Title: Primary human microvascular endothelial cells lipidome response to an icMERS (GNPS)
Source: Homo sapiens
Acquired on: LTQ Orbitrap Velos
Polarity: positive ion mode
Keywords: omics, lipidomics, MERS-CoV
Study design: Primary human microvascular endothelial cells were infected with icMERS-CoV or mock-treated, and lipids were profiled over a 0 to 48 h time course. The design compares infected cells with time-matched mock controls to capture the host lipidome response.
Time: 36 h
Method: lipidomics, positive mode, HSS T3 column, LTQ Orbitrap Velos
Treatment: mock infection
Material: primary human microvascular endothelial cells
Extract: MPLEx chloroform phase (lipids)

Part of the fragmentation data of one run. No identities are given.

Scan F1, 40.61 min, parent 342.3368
[296.3312, 17] [311.2946, 100] [324.3621, 9]

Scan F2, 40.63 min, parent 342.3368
[76.0890, 3] [298.3146, 4] [311.3263, 100] [312.1795, 4] [324.4042, 22] [325.3533, 53]

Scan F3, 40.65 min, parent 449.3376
[123.0787, 9] [137.1097, 5] [139.0361, 4] [141.1854, 3] [151.1228, 5] [221.1393, 4] [235.1947, 3] [277.2818, 3] [291.2230, 4] [295.2811, 3] [309.3048, 4] [347.3929, 5] [351.2797, 4] [391.4398, 14] [393.1628, 14] [413.4837, 10] [431.4062, 100] [432.2445, 9]

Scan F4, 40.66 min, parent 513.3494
[401.2242, 21] [457.2868, 100] [513.3491, 20]

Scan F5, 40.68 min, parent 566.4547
[104.1069, 100] [124.9999, 8] [184.0735, 36] [566.4531, 14]

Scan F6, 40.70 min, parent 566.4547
[281.2295, 6] [477.5838, 6] [492.5078, 7] [505.3665, 10] [506.4184, 10] [507.4951, 16] [508.4238, 35] [510.5993, 11] [511.4172, 13] [513.4673, 7] [520.3937, 7] [521.4234, 10] [530.4568, 6] [531.4708, 11] [536.6360, 6] [547.5755, 12] [548.5534, 100] [549.5095, 51]

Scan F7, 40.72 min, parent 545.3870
[306.1765, 7] [415.3290, 6] [432.0631, 10] [433.3263, 18] [459.4447, 14] [471.3621, 20] [482.3145, 8] [485.3222, 8] [487.4767, 16] [489.3710, 100] [498.4047, 6] [499.8564, 12] [500.4579, 21] [502.0865, 15] [510.5261, 6] [526.5367, 6] [527.5001, 94] [528.4448, 7]

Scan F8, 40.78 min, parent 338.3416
[163.1905, 3] [226.2662, 10] [268.3020, 5] [282.3365, 6] [302.6862, 4] [303.3183, 40] [320.2941, 8] [321.3426, 100]

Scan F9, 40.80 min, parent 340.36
[81.1018, 22] [125.0950, 12] [127.1041, 10] [136.0313, 11] [137.0886, 10] [152.1901, 14] [196.1670, 9] [198.1561, 20] [210.2128, 9] [228.1598, 10] [256.2367, 12] [266.3023, 34] [267.2826, 14] [282.7394, 12] [296.2884, 51] [305.3166, 35] [310.7886, 13] [323.3584, 100]

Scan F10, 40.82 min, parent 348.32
[123.0884, 8] [139.1036, 23] [179.2225, 8] [193.1863, 8] [239.8581, 9] [250.2501, 9] [252.1195, 20] [255.2774, 13] [260.1023, 7] [262.3059, 7] [274.2646, 20] [276.1046, 8] [285.0836, 16] [311.9444, 6] [313.2564, 22] [330.3914, 100] [331.2043, 82] [331.8187, 6]

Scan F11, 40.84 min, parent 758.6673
[184.0289, 100] [207.9495, 52] [281.1617, 37] [459.4194, 36] [503.0095, 25] [551.6097, 30] [573.6064, 87] [585.4238, 23] [617.6594, 29] [646.6052, 38] [647.6061, 42] [660.6721, 28] [666.8129, 31] [671.4798, 77] [699.5708, 70] [723.5997, 57] [740.6557, 64] [741.7394, 70]

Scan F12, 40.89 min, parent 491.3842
[123.1431, 6] [197.1080, 4] [253.2729, 5] [295.2848, 4] [323.3759, 4] [359.4046, 4] [379.3932, 5] [389.4660, 5] [429.4881, 4] [431.3634, 15] [433.4001, 8] [434.4181, 4] [435.3196, 16] [446.4666, 6] [449.3396, 3] [455.4770, 11] [473.4264, 100] [474.3422, 6]

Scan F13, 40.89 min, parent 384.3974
[272.2944, 4] [310.3108, 34] [323.3318, 31] [324.3618, 9] [328.3572, 5] [342.3742, 8] [366.3737, 100]

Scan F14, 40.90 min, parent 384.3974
[310.3514, 4] [323.3810, 10] [366.3842, 100] [367.3296, 13]

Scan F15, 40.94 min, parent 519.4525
[199.1225, 8] [215.2180, 8] [243.1978, 6] [264.3087, 7] [365.3461, 9] [377.3773, 7] [407.3627, 55] [408.4610, 43] [435.3434, 6] [445.1801, 8] [462.4655, 7] [464.2748, 17] [465.0920, 12] [484.8513, 13] [502.5084, 100] [503.3737, 66] [504.1787, 9] [505.5548, 13]

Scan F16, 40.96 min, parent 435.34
[85.0573, 32] [86.1006, 11] [109.1096, 11] [127.1051, 34] [128.1714, 22] [141.0641, 33] [151.1729, 10] [275.0645, 11] [276.1352, 37] [277.1630, 32] [289.3125, 19] [290.1409, 29] [291.2236, 41] [295.2504, 11] [309.2461, 14] [377.4442, 58] [399.4312, 12] [417.3218, 100]

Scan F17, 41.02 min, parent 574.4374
[419.4191, 6] [420.4547, 21] [461.4731, 13] [462.5557, 7] [487.3763, 39] [488.5796, 4] [490.5964, 5] [500.4020, 5] [513.5215, 6] [515.4356, 6] [517.0323, 5] [518.2889, 37] [519.1388, 10] [529.4197, 5] [538.8093, 9] [555.6530, 16] [556.4972, 100] [557.3752, 36]

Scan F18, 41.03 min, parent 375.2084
[263.0833, 17] [319.1461, 75] [375.2085, 100]

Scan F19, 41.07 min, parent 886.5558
[95.0851, 5] [109.1017, 4] [133.0860, 6] [171.1380, 9] [199.1697, 37] [227.2010, 86] [255.2327, 18] [283.0192, 100] [284.0232, 5] [285.0253, 4] [287.2366, 6] [309.2807, 9] [314.1242, 3] [341.3048, 8] [473.9458, 3] [605.5513, 20] [627.5276, 8] [656.8903, 3]

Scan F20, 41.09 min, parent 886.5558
[199.0788, 3] [227.2224, 16] [269.1255, 3] [283.1265, 15] [341.2475, 3] [343.3359, 4] [455.3489, 55] [605.5889, 10] [627.6573, 100] [628.4041, 3] [702.8204, 8] [800.8026, 5] [842.8689, 4] [857.4862, 8] [869.8326, 4]

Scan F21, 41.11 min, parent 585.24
[211.2403, 24] [295.2311, 5] [340.1189, 19] [340.7785, 4] [425.3862, 7] [446.4450, 4] [472.6725, 7] [521.8286, 3] [525.2932, 3] [526.5262, 4] [527.5450, 6] [528.5359, 4] [529.3701, 18] [550.6219, 6] [566.5358, 19] [567.5768, 63] [568.3582, 100]

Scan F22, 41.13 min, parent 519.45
[364.2926, 13] [365.3917, 13] [405.3389, 11] [406.3730, 66] [407.3570, 100] [447.4945, 5] [463.3110, 6] [483.5453, 4] [501.5108, 28] [502.3321, 5] [503.6593, 3] [504.5298, 14]

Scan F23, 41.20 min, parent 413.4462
[171.1809, 9] [203.2405, 8] [217.2235, 8] [255.2275, 13] [273.2557, 7] [283.2663, 32] [287.2063, 11] [301.1863, 44] [302.1294, 9] [312.7872, 32] [325.3087, 15] [353.3866, 32] [357.3419, 9] [366.4105, 24] [371.3690, 9] [395.3447, 100] [396.4270, 43] [397.3510, 7]

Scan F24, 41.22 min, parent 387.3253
[173.1595, 8] [201.1035, 100] [217.2116, 7] [219.1757, 9] [243.2088, 7] [331.2339, 4] [369.2044, 10] [370.2649, 4]

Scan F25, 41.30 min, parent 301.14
[193.9884, 1] [240.2327, 4] [245.0782, 1] [270.3392, 1] [282.3170, 2] [301.1411, 100]

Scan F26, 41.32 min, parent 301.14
[137.1612, 4] [141.1829, 4] [149.1906, 4] [173.1597, 5] [175.1674, 6] [184.2081, 6] [189.1693, 7] [197.1671, 5] [211.2030, 9] [224.1992, 6] [227.1825, 26] [243.1984, 5] [245.1628, 13] [256.1884, 5] [257.1224, 5] [273.2771, 10] [283.1996, 100] [284.2765, 21]

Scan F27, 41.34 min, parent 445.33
[81.0948, 6] [83.0437, 10] [85.0997, 15] [99.0557, 11] [132.1443, 33] [139.1004, 64] [141.1571, 32] [148.9999, 14] [287.1642, 25] [289.2366, 32] [305.1560, 18] [307.1339, 100] [314.3279, 31] [333.3731, 8] [377.3122, 7] [389.2931, 9] [427.3363, 44] [429.1968, 15]

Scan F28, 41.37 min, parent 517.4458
[363.3857, 16] [405.3476, 100] [406.0603, 4] [445.4528, 4] [502.4829, 13]

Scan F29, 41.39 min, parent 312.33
[110.1496, 9] [116.1151, 8] [140.0058, 11] [151.1559, 21] [164.1502, 15] [171.1090, 12] [183.2172, 8] [189.0928, 8] [202.1570, 11] [213.1642, 9] [227.2012, 15] [253.1877, 26] [254.2407, 8] [270.7083, 14] [276.2988, 24] [294.2965, 100] [295.2595, 29] [298.3341, 9]

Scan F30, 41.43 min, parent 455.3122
[137.0291, 7] [217.2176, 15] [239.2931, 9] [245.3018, 19] [296.3335, 7] [315.1711, 27] [329.2726, 18] [341.3941, 10] [367.2741, 14] [395.3927, 14] [399.2195, 61] [409.4749, 13] [413.3117, 29] [419.4608, 12] [427.3326, 8] [436.5235, 30] [437.4715, 100] [438.5109, 35]

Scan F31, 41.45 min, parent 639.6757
[311.3766, 15] [369.1985, 7] [430.6989, 7] [465.4114, 8] [477.6740, 13] [509.3474, 7] [527.3083, 8] [565.5926, 9] [579.6066, 12] [581.5473, 52] [583.3038, 100] [584.4406, 13] [593.5953, 8] [603.6628, 7] [621.6052, 40] [622.6517, 32] [631.1406, 13] [639.6798, 28]

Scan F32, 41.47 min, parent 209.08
[149.0814, 100] [167.0374, 45] [182.0844, 7] [191.1399, 92]

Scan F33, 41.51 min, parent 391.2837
[71.0271, 13] [113.1323, 26] [149.0101, 100] [166.9708, 19] [261.1470, 13] [279.1070, 77] [373.3162, 8]

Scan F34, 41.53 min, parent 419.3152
[71.0792, 8] [113.1093, 9] [127.1185, 55] [141.1824, 10] [149.0009, 49] [261.1021, 13] [265.2459, 3] [274.0784, 6] [275.1323, 100] [289.1376, 16] [293.1555, 22] [363.0935, 5] [401.3998, 33] [402.3972, 4]

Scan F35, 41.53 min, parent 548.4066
[155.0106, 6] [210.1855, 28] [211.1890, 8] [227.2122, 11] [376.3940, 100] [394.4047, 45] [474.3709, 15] [530.3970, 23] [530.4902, 3] [548.4085, 26]

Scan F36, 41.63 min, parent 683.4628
[264.3018, 34] [283.3527, 7] [311.3725, 4] [491.5732, 3] [502.5745, 19] [503.6815, 25] [521.6661, 10] [558.6331, 7] [559.6083, 9] [571.6100, 4] [607.5755, 5] [624.5209, 4] [625.6102, 8] [638.6345, 9] [647.1628, 4] [653.6531, 4] [664.9505, 5] [666.1794, 100]

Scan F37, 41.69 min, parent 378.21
[95.0852, 56] [99.0437, 99] [109.1006, 100] [111.1181, 35] [122.9819, 37] [123.1174, 48] [124.1270, 37] [136.8475, 38] [156.1379, 38] [214.0259, 42] [279.2310, 39] [280.1535, 39] [300.7997, 44] [308.0054, 38] [375.1163, 35]

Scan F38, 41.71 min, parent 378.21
[94.9844, 9] [97.1019, 17] [98.1211, 10] [99.1054, 24] [111.1368, 20] [113.0161, 26] [123.0846, 24] [157.0680, 7] [237.1823, 10] [248.1754, 22] [276.2827, 10] [293.9644, 12] [315.3187, 7] [343.2770, 12] [346.3217, 10] [348.4116, 37] [360.3449, 100] [361.3181, 43]

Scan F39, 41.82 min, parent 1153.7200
[359.1820, 45] [505.3226, 53] [690.5244, 38] [693.7329, 46] [801.6758, 53] [846.9409, 62] [869.7684, 41] [930.7509, 39] [978.6809, 35] [1030.3553, 37] [1065.5366, 37] [1066.8710, 40] [1077.6696, 100] [1091.7773, 37] [1111.1833, 38] [1114.8589, 99] [1118.1239, 39] [1136.9520, 85]

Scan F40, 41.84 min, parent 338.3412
[97.1339, 7] [125.1370, 3] [170.2055, 4] [198.2558, 6] [254.2993, 8] [268.2643, 7] [303.3690, 44] [320.3545, 13] [321.3586, 100]

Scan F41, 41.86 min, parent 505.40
[137.1056, 3] [165.0868, 3] [235.0411, 4] [237.2691, 3] [351.3622, 6] [377.3885, 6] [393.2761, 6] [407.3036, 6] [431.5066, 4] [445.4298, 4] [447.3643, 7] [448.4586, 18] [449.3914, 41] [459.5151, 3] [469.5431, 12] [487.4756, 100] [488.4456, 7] [497.1585, 9]

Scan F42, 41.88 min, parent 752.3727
[184.1357, 100] [364.3258, 14] [391.4741, 5] [392.2618, 5] [498.4753, 7] [609.1683, 8] [654.7416, 5] [665.4644, 5] [676.4964, 6] [689.5873, 6] [692.7870, 7] [693.6403, 11] [694.6139, 6] [699.4232, 5] [717.6899, 11] [733.7353, 10] [734.7610, 15] [735.7048, 9]

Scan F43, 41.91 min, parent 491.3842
[123.1327, 10] [151.1768, 4] [193.2473, 3] [325.3963, 3] [405.4188, 3] [431.4726, 12] [433.5083, 10] [435.3358, 13] [446.4713, 5] [472.8604, 12] [473.4872, 100] [474.4800, 12]

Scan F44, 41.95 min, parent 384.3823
[226.2174, 3] [240.2315, 3] [299.1646, 4] [310.3108, 52] [323.3308, 15] [324.3630, 12] [342.3735, 6] [366.3733, 100] [384.3830, 21]

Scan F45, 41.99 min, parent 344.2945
[160.1505, 16] [168.1996, 12] [189.1802, 12] [190.1191, 8] [201.2010, 19] [255.2917, 10] [268.2727, 19] [273.2799, 9] [285.2702, 14] [289.2422, 33] [295.3603, 26] [299.8791, 13] [302.0943, 28] [308.2491, 18] [311.2139, 14] [326.2612, 83] [327.3034, 100] [336.2318, 15]

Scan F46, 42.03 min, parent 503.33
[307.1094, 6] [335.1409, 7] [363.1723, 26] [391.2037, 100] [419.2351, 6] [447.2659, 76] [503.3287, 15]

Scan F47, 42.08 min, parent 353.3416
[93.0696, 8] [95.0854, 41] [97.1010, 35] [109.1011, 43] [111.0805, 10] [111.1166, 23] [121.1011, 17] [123.1168, 28] [135.1171, 14] [137.1328, 18] [149.1326, 25] [151.1486, 13] [163.1483, 9] [177.1654, 8] [191.1804, 11] [285.2800, 14] [317.3212, 11] [335.3307, 100]

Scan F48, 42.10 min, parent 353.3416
[97.0915, 8] [109.1037, 5] [123.1330, 8] [135.1296, 8] [149.1977, 10] [157.1158, 6] [193.1738, 5] [265.2427, 5] [269.2729, 7] [283.3318, 6] [285.3151, 60] [295.2865, 10] [297.2733, 6] [307.2532, 7] [311.3386, 8] [317.3235, 38] [321.2948, 12] [335.3365, 100]

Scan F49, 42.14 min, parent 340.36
[111.1280, 5] [127.1408, 8] [138.0587, 4] [197.2098, 5] [198.0713, 4] [248.2931, 8] [265.3279, 4] [281.2967, 5] [294.3653, 4] [298.3192, 6] [303.7116, 6] [304.3794, 12] [305.3394, 7] [311.3860, 5] [322.3557, 100] [323.3899, 25]

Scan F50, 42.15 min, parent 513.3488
[401.2240, 18] [457.2867, 100] [513.3490, 21]

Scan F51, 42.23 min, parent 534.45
[101.8752, 53] [195.1402, 59] [213.0845, 48] [239.8543, 61] [275.8099, 54] [310.6909, 61] [352.8165, 60] [452.4151, 100]

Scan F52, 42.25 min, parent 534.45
[268.3118, 7] [380.3180, 4] [408.3224, 7] [419.3814, 6] [432.4068, 5] [444.8999, 5] [447.3852, 4] [452.5216, 14] [474.4907, 8] [476.4924, 10] [477.4329, 6] [479.3159, 8] [483.4299, 4] [489.3938, 8] [498.7532, 14] [499.5823, 17] [516.5488, 100] [517.5530, 33]

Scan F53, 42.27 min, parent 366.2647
[100.1351, 12] [123.1302, 7] [193.0437, 6] [239.2667, 6] [254.2687, 9] [268.3265, 11] [282.2910, 14] [284.3258, 100] [293.3199, 6] [303.2766, 7] [308.9600, 8] [310.3174, 47] [311.2542, 8] [320.3548, 7] [331.3868, 15] [339.4106, 7] [348.3512, 64] [349.3357, 28]

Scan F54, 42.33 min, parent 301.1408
[93.1220, 10] [109.1389, 11] [155.1933, 17] [161.1746, 15] [167.1302, 18] [189.1299, 33] [213.0221, 11] [217.2697, 10] [223.1003, 13] [227.0392, 19] [240.1622, 100] [242.1196, 21] [245.1432, 26] [255.2665, 26] [256.1058, 9] [259.1832, 9] [283.3390, 91] [284.3368, 27]

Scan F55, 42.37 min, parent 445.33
[81.1079, 6] [83.1113, 10] [85.0911, 14] [99.0933, 10] [132.1773, 25] [139.1168, 100] [141.1239, 54] [149.0535, 11] [189.1663, 7] [287.1180, 40] [289.2043, 60] [305.2498, 22] [307.1729, 89] [333.3153, 13] [389.3397, 39] [427.3454, 40] [428.3471, 8] [429.1454, 20]

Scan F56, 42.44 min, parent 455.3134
[203.2195, 8] [217.1663, 32] [245.2203, 16] [259.3229, 7] [315.1834, 27] [329.2981, 27] [343.2275, 9] [353.3246, 7] [367.3835, 8] [381.3322, 8] [383.4315, 8] [395.4329, 14] [397.4519, 11] [399.1389, 60] [413.3625, 52] [423.4738, 18] [437.4238, 100] [438.4035, 27]

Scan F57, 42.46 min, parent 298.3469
[71.1040, 59] [116.0127, 4] [139.1557, 6] [144.1148, 5] [190.0813, 6] [200.1935, 7] [211.0986, 7] [221.1739, 5] [234.2167, 4] [235.2512, 12] [242.2940, 5] [244.1678, 5] [253.2956, 21] [256.2760, 19] [262.2206, 20] [263.2677, 25] [270.3042, 4] [280.3331, 100]

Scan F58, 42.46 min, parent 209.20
[100.1120, 2] [139.1231, 2] [149.0236, 2] [182.1906, 2] [209.2014, 100]

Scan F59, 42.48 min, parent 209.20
[148.9857, 83] [167.0315, 51] [182.2238, 7] [191.0455, 100]

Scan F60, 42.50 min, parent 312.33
[87.0805, 24] [151.1553, 37] [180.2137, 24] [190.1308, 40] [195.0363, 52] [202.2003, 44] [238.1276, 38] [242.3036, 41] [252.2965, 41] [265.2850, 43] [267.3137, 82] [268.3116, 29] [269.2499, 46] [270.3214, 87] [276.2322, 100] [282.2563, 26] [283.3174, 68] [295.2611, 53]

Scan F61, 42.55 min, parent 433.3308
[99.1152, 17] [127.1023, 57] [141.1511, 70] [149.0038, 44] [275.0846, 100] [288.2755, 5] [289.1632, 86] [293.1863, 28] [307.2156, 24] [415.5057, 6]

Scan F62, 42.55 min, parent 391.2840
[71.0846, 12] [113.0731, 27] [149.0038, 100] [167.0510, 24] [261.0665, 14] [279.0996, 80] [373.2344, 8]

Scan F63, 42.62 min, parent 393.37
[137.1116, 7] [165.1099, 8] [179.1725, 6] [207.1972, 7] [225.2067, 7] [239.2080, 10] [249.2760, 7] [253.1988, 10] [263.2235, 7] [267.2385, 11] [281.2247, 13] [295.2749, 10] [309.2670, 16] [323.2676, 8] [347.3893, 10] [357.3932, 15] [375.3692, 100] [376.2643, 20]

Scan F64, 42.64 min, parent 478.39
[404.4946, 7] [433.3111, 100] [460.3447, 31] [461.4254, 10]

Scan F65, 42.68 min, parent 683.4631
[197.1561, 3] [297.2604, 3] [309.2278, 8] [365.3792, 3] [384.3364, 3] [511.5156, 3] [553.2399, 5] [571.5667, 3] [623.5607, 3] [625.5957, 4] [665.6221, 28] [666.3756, 100]

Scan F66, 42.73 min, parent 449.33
[86.0558, 17] [123.1422, 13] [141.1247, 50] [143.1570, 9] [149.0423, 6] [151.0625, 12] [167.0983, 9] [179.0865, 7] [289.2009, 8] [290.1119, 19] [291.1119, 21] [307.2452, 21] [308.1673, 57] [309.2091, 82] [349.3366, 6] [391.3709, 17] [393.3392, 8] [431.3645, 100]

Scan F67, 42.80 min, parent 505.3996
[137.1772, 5] [207.1929, 4] [259.0659, 3] [363.2903, 5] [375.3441, 6] [377.3175, 6] [391.7440, 4] [417.5129, 4] [443.5121, 4] [445.4840, 10] [447.4633, 5] [449.3607, 12] [463.2979, 4] [469.3668, 11] [486.5049, 8] [487.4771, 100] [489.2213, 6] [497.3354, 8]

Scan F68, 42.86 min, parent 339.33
[95.1274, 3] [121.1393, 3] [135.1794, 5] [185.1992, 4] [209.1945, 4] [225.2036, 3] [241.2920, 4] [265.3014, 10] [269.3344, 4] [283.3154, 9] [293.3564, 5] [303.3215, 21] [321.3216, 100]

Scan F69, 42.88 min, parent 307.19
[141.1570, 31] [149.0584, 99] [167.0436, 100] [251.1360, 6] [289.2248, 32]

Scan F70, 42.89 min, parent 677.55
[184.0736, 100] [185.0772, 29] [186.0779, 13]

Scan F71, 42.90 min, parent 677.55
[184.0252, 100] [185.0609, 33] [186.0087, 15] [621.5048, 5] [659.6693, 21]

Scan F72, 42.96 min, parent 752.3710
[184.0425, 100] [498.4722, 5] [567.6272, 6] [605.6761, 7] [611.5677, 10] [649.4349, 4] [651.5820, 4] [658.5536, 5] [676.5889, 4] [693.6893, 8] [694.5926, 4] [706.6333, 7] [707.6010, 4] [708.8505, 7] [717.4333, 11] [733.9234, 9] [734.6097, 11] [735.7381, 12]

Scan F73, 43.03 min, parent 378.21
[95.0851, 69] [97.0647, 67] [101.0592, 57] [109.1005, 68] [115.0747, 100] [135.1185, 57] [179.2024, 55] [216.1192, 56] [226.2037, 49] [350.0190, 47]

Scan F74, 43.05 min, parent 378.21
[99.0789, 26] [109.1465, 7] [111.1414, 23] [115.1174, 16] [123.1104, 17] [139.1198, 10] [141.0712, 14] [155.0866, 7] [157.0423, 12] [165.1503, 13] [177.1037, 8] [217.2547, 7] [248.1946, 19] [320.3240, 19] [342.3527, 12] [343.2314, 9] [360.3286, 100] [361.1918, 54]
